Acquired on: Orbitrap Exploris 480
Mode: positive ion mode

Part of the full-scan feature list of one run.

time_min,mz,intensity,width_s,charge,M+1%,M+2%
0.52,437.213,1.1e5,9,-,-,-
0.52,423.361,1.1e5,9,-,-,-
0.52,439.339,1.0e5,9,1,34,-
0.52,408.287,8.6e4,9,-,-,-
0.52,419.349,8.1e4,9,-,-,-
0.57,453.318,1.4e5,9,-,-,-
0.57,474.402,1.2e5,9,-,-,-
0.58,472.409,1.2e5,9,-,-,-
0.58,454.213,1.1e5,9,-,-,-
0.58,471.450,1.1e5,9,-,-,-
0.58,479.482,1.0e5,9,-,-,-
0.58,463.379,8.5e4,9,-,-,-
0.59,451.230,1.5e5,9,-,-,-
0.59,465.281,1.2e5,9,-,-,-
0.61,450.379,1.7e5,9,-,-,-
0.61,490.322,1.3e5,9,-,-,-
0.61,486.384,9.3e4,9,-,-,-
0.61,464.366,9.1e4,9,-,-,-
0.61,482.404,8.7e4,9,-,-,-
0.62,478.866,7.1e5,9,1,17,12
0.62,469.387,4.2e5,9,1,29,-
0.62,484.463,2.0e5,9,1,41,-
0.62,455.315,1.6e5,9,-,-,-
0.62,479.276,1.5e5,7,-,-,-
0.62,465.353,1.3e5,9,-,-,-
0.62,460.359,1.1e5,9,-,-,-
0.62,486.200,1.0e5,9,-,-,-
0.62,468.209,1.0e5,9,-,-,-
0.62,450.362,9.5e4,9,-,-,-
0.62,469.313,9.3e4,9,-,-,-
0.62,497.304,8.3e4,9,-,-,-
0.63,458.353,1.7e5,9,-,-,-
0.63,479.388,1.3e5,9,-,-,-
0.63,483.327,1.1e5,9,1,25,-
0.63,479.350,9.7e4,9,1,30,-
0.63,451.362,9.2e4,9,-,-,-
0.63,489.427,8.5e4,9,-,-,-
0.64,470.259,2.0e5,9,1,43,22
0.64,473.274,1.6e5,9,-,-,-
0.64,488.339,1.0e5,9,1,38,-
0.64,461.209,9.5e4,9,-,-,-
0.65,489.320,3.9e5,9,-,-,-
0.65,461.272,2.5e5,9,1,28,28
0.65,497.361,2.5e5,9,-,-,-
0.65,481.262,2.3e5,9,1,23,81
0.65,457.434,1.4e5,9,-,-,-
0.65,493.315,1.4e5,9,1,31,-
0.65,480.514,1.2e5,9,-,-,-
0.65,499.242,1.0e5,9,-,-,-
0.67,475.297,5.5e5,9,1,39,9
0.67,467.409,5.4e5,9,1,33,5
0.67,453.209,4.0e5,9,-,-,-
0.67,459.356,4.0e5,9,-,-,-
0.67,451.340,2.0e5,9,1,30,27
0.67,480.244,1.8e5,9,-,-,-
0.67,476.870,1.6e5,9,-,-,-
0.67,451.380,1.2e5,9,-,-,-
0.67,485.113,1.0e5,9,1,49,-
0.67,483.366,9.5e4,9,-,-,-
0.67,491.408,8.9e4,9,-,-,-
0.67,485.285,8.8e4,9,-,-,-
0.67,452.197,8.6e4,9,-,-,-
0.68,455.334,6.0e6,9,1,27,-
0.68,477.379,3.4e6,9,1,31,7
0.68,453.167,2.8e6,9,1,27,6
0.68,495.265,2.7e6,9,1,33,16
0.68,495.300,1.7e6,9,1,33,-
0.68,463.301,1.2e6,9,1,27,-
0.68,494.566,8.7e5,9,1,39,9
0.68,465.370,7.4e5,9,1,35,18
0.68,475.364,6.3e5,9,1,30,-
0.68,459.303,5.7e5,9,1,33,10
0.68,495.440,5.0e5,9,1,29,-
0.68,466.534,4.4e5,9,-,-,-
0.68,487.298,4.4e5,9,-,-,-
0.68,462.352,3.9e5,9,-,-,-
0.68,473.398,3.6e5,9,-,-,-
0.68,485.359,3.1e5,9,1,28,60
0.68,470.447,3.0e5,9,-,-,-
0.68,463.448,2.9e5,9,1,33,-
0.68,459.179,2.8e5,9,-,-,-
0.68,471.237,2.7e5,9,1,28,-
0.68,468.389,2.6e5,9,-,-,-
0.68,469.365,1.6e5,9,-,-,-
0.68,481.425,1.5e5,9,1,29,-
0.68,481.313,1.4e5,9,1,26,-
0.68,483.178,1.3e5,9,-,-,-
0.68,493.423,1.3e5,9,-,-,-
0.68,458.273,1.3e5,9,-,-,-
0.68,490.425,8.0e4,9,1,37,-
0.68,497.340,7.8e4,9,-,-,-
0.69,473.318,2.6e6,9,1,32,8
0.69,473.344,1.1e6,9,1,27,-
0.69,487.231,7.9e5,9,1,26,-
0.69,498.239,3.5e5,9,-,-,-
0.69,471.406,3.5e5,9,-,-,-
0.69,485.381,3.4e5,9,-,-,-
0.69,463.361,2.8e5,9,-,-,-
0.69,485.198,2.5e5,9,-,-,-
0.69,492.401,2.1e5,9,-,-,-
0.69,493.386,2.0e5,9,1,34,-
0.69,457.288,1.7e5,9,-,-,-
0.69,467.297,1.4e5,9,-,-,-
0.69,479.270,1.4e5,9,1,49,-
0.69,468.441,1.1e5,9,-,-,-
0.69,493.349,1.0e5,9,1,37,-
0.69,472.312,9.4e4,9,-,-,-
0.89,583.357,8.1e4,5,-,-,-
0.90,573.448,1.8e5,9,-,-,-
0.93,550.558,1.6e5,9,-,-,-
0.93,588.374,1.3e5,9,-,-,-
0.93,588.442,1.2e5,5,-,-,-
0.93,579.230,1.1e5,9,-,-,-
0.93,564.319,8.9e4,9,-,-,-
0.93,585.116,8.4e4,9,-,-,-
0.94,583.491,9.1e4,9,-,-,-
0.94,594.552,8.0e4,9,-,-,-
0.95,554.462,1.6e5,9,-,-,-
0.95,591.606,1.3e5,9,-,-,-
0.95,595.604,1.2e5,5,-,-,-
0.96,585.484,1.5e5,9,-,-,-
0.96,579.292,1.4e5,9,-,-,-
0.96,567.442,8.2e4,9,-,-,-
0.96,592.466,8.1e4,8,-,-,-
0.97,553.297,8.4e4,9,-,-,-
0.97,564.606,8.3e4,8,-,-,-
0.97,597.220,8.2e4,9,-,-,-
0.99,598.489,1.8e5,9,-,-,-
0.99,591.542,1.3e5,9,-,-,-
0.99,568.798,9.9e4,8,-,-,-
0.99,572.546,8.5e4,9,-,-,-
0.99,579.350,8.4e4,9,-,-,-
1.00,596.509,1.9e5,9,-,-,-
1.00,554.513,1.5e5,9,-,-,-
1.00,577.336,1.4e5,9,-,-,-
1.00,577.127,1.3e5,9,-,-,-
1.00,599.390,9.7e4,6,-,-,-
1.00,552.536,8.0e4,5,-,-,-
1.01,595.470,3.1e5,9,-,-,-
1.01,591.530,3.1e5,9,-,-,-
1.01,554.339,2.9e5,9,-,-,-
1.01,585.448,1.9e5,9,-,-,-
1.01,551.386,1.6e5,9,2,50,-
1.01,550.469,1.3e5,9,-,-,-
1.01,596.340,1.2e5,9,-,-,-
1.01,563.204,1.2e5,9,-,-,-
1.01,575.576,1.2e5,9,-,-,-
1.01,595.346,1.2e5,6,-,-,-
1.01,551.559,1.1e5,9,3,75,-
1.01,552.403,8.4e4,9,-,-,-
1.02,589.430,1.5e5,9,-,-,-
1.02,574.522,1.3e5,9,-,-,-
1.02,569.454,1.2e5,9,-,-,-
1.02,596.384,1.2e5,9,-,-,-
1.02,598.604,1.2e5,9,-,-,-
1.02,550.416,1.1e5,9,-,-,-
1.02,580.601,9.3e4,9,-,-,-
1.02,599.466,8.3e4,6,-,-,-
1.02,564.381,8.1e4,9,-,-,-
1.06,643.563,1.8e5,9,-,-,-
1.06,618.479,1.7e5,9,-,-,-
1.06,621.581,1.5e5,9,-,-,-
1.06,647.933,1.4e5,9,-,-,-
1.07,627.272,1.2e5,9,-,-,-
1.07,622.650,1.1e5,9,-,-,-
1.08,639.605,2.7e5,9,-,-,-
1.08,647.530,2.6e5,9,-,-,-
1.08,632.349,2.1e5,9,-,-,-
1.08,641.369,1.5e5,4,-,-,-
1.08,625.922,1.4e5,8,-,-,-
1.08,611.498,1.4e5,9,-,-,-
1.08,629.443,1.4e5,8,-,-,-
1.08,618.440,9.8e4,4,-,-,-
1.09,619.882,2.7e5,9,-,-,-
1.09,619.917,2.0e5,9,-,-,-
1.09,637.829,2.0e5,9,-,-,-
1.09,622.613,1.7e5,9,-,-,-
1.09,637.589,1.7e5,9,-,-,-
1.09,630.318,1.5e5,9,-,-,-
1.09,637.969,1.4e5,8,-,-,-
1.11,601.441,2.1e5,9,-,-,-
1.11,620.635,1.5e5,9,-,-,-
1.11,631.605,1.4e5,9,-,-,-
1.11,636.468,9.4e4,7,-,-,-
1.12,612.322,1.8e5,9,-,-,-
1.12,631.612,1.7e5,8,-,-,-
1.12,615.458,1.6e5,9,2,73,-
1.12,638.506,1.6e5,9,-,-,-
1.12,601.588,1.4e5,9,-,-,-
1.12,636.417,1.2e5,9,-,-,-
1.13,613.340,2.5e5,9,-,-,-
1.13,620.312,2.4e5,9,-,-,-
1.13,627.604,2.3e5,9,-,-,-
1.13,648.628,1.8e5,9,-,-,-
1.13,646.882,1.5e5,9,-,-,-
1.13,603.416,1.5e5,9,-,-,-
1.13,642.568,1.4e5,9,-,-,-
1.13,621.630,1.4e5,8,-,-,-
1.13,622.583,1.2e5,6,-,-,-
1.14,628.497,2.9e5,9,-,-,-
